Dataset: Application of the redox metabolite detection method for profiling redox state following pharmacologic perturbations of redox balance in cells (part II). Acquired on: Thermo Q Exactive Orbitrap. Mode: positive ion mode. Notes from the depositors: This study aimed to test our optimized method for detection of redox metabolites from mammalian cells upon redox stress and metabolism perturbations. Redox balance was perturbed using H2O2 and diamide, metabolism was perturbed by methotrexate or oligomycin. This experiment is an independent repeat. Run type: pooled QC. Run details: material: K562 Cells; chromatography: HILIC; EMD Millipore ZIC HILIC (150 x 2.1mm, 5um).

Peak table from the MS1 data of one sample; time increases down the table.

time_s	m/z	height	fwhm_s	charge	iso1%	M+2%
608	275.039	1.4e5	13	-	-	-
608	138.102	1.3e5	35	-	-	-
608	104.078	1.2e5	15	-	-	-
608	97.028	1.0e5	9	-	-	-
610	445.060	9.8e5	15	-	-	-
610	423.130	8.4e5	13	-	-	-
610	212.032	6.6e5	13	-	-	-
610	422.035	5.8e5	15	-	-	-
610	166.071	5.1e5	19	-	-	-
610	184.087	2.9e5	19	-	-	-
610	367.077	2.5e5	11	-	-	-
610	456.148	2.2e5	11	-	-	-
610	296.063	2.2e5	13	-	-	-
610	263.054	1.9e5	22	-	-	-
610	132.121	1.8e5	17	-	-	-
610	428.178	1.6e5	19	-	-	-
610	184.415	1.5e5	11	-	-	-
610	455.075	1.4e5	9	-	-	-
610	212.123	9.9e4	11	-	-	-
612	324.058	1.1e6	17	-	-	-
612	615.153	1.1e6	15	1	28	-
612	405.009	9.4e5	15	-	-	-
612	616.044	6.4e5	15	-	-	-
612	239.031	6.3e5	13	-	-	-
612	205.082	6.2e5	13	-	-	-
612	144.065	6.2e5	17	-	-	-
612	415.122	3.8e5	9	-	-	-
612	168.065	3.3e5	17	-	-	-
612	104.110	3.3e5	13	-	-	-
612	757.087	2.8e5	15	-	-	-
612	274.091	2.3e5	13	-	-	-
612	126.055	2.2e5	17	-	-	-
612	132.102	1.8e5	74	-	-	-
612	184.048	1.5e5	11	-	-	-
612	468.077	1.3e5	9	-	-	-
612	826.188	1.3e5	9	-	-	-
612	172.152	1.0e5	139	-	-	-
612	125.090	9.9e4	9	-	-	-
612	113.107	7.6e4	11	-	-	-
612	400.243	6.8e4	33	-	-	-
614	841.104	4.4e5	13	1	25	-
614	105.104	1.8e5	17	-	-	-
614	256.094	1.3e5	17	-	-	-
614	421.335	9.4e4	191	-	-	-
614	123.044	8.7e4	13	-	-	-
616	258.109	1.1e6	26	-	-	-
616	360.149	4.4e5	19	-	-	-
616	260.052	3.5e5	11	-	-	-
616	760.582	3.1e5	37	1	47	-
616	171.005	3.0e5	11	-	-	-
616	123.040	2.2e5	39	-	-	-
616	262.038	1.9e5	13	-	-	-
616	404.022	1.8e5	11	-	-	-
616	863.086	1.7e5	11	-	-	-
616	175.082	1.5e5	11	-	-	-
616	239.148	1.5e5	246	-	-	-
616	241.154	1.3e5	41	-	-	-
616	176.066	1.2e5	9	-	-	-
616	537.165	1.1e5	9	1	57	-
616	637.135	9.5e4	13	-	-	-
616	148.080	9.0e4	17	-	-	-
616	340.027	7.9e4	15	-	-	-
616	129.066	7.8e4	13	-	-	-
616	100.112	7.2e4	28	-	-	-
616	282.221	6.3e4	9	-	-	-
616	120.055	6.1e4	30	-	-	-
618	652.051	2.8e5	13	-	-	-
618	868.136	2.7e5	11	1	35	-
618	191.066	2.7e5	17	-	-	-
618	104.111	2.7e5	15	-	-	-
618	177.127	2.4e5	250	-	-	-
618	123.074	1.9e5	24	-	-	-
618	433.330	1.7e5	484	-	-	-
618	791.153	1.6e5	22	-	-	-
618	313.175	1.4e5	181	-	-	-
618	244.190	1.3e5	178	-	-	-
618	122.096	1.3e5	204	-	-	-
618	115.095	1.2e5	24	-	-	-
618	263.049	1.2e5	13	-	-	-
618	195.101	1.1e5	521	-	-	-
618	297.034	1.1e5	13	-	-	-
618	268.110	1.1e5	20	-	-	-
618	376.052	1.1e5	9	-	-	-
618	192.987	1.0e5	9	-	-	-
618	158.081	9.5e4	28	-	-	-
618	786.599	8.6e4	28	-	-	-
618	950.705	8.4e4	9	-	-	-
618	166.086	8.3e4	11	-	-	-
618	82.014	8.2e4	20	-	-	-
618	150.027	6.6e4	9	-	-	-
618	388.180	6.3e4	11	-	-	-
618	211.169	5.7e4	11	-	-	-
621	255.064	5.6e5	11	-	-	-
621	365.105	2.6e5	15	-	-	-
621	104.111	1.5e5	13	-	-	-
621	250.092	9.9e4	20	-	-	-
621	318.129	8.9e4	15	-	-	-
621	355.068	8.0e4	13	-	-	-
621	358.233	6.8e4	13	-	-	-
621	228.037	6.3e4	11	-	-	-
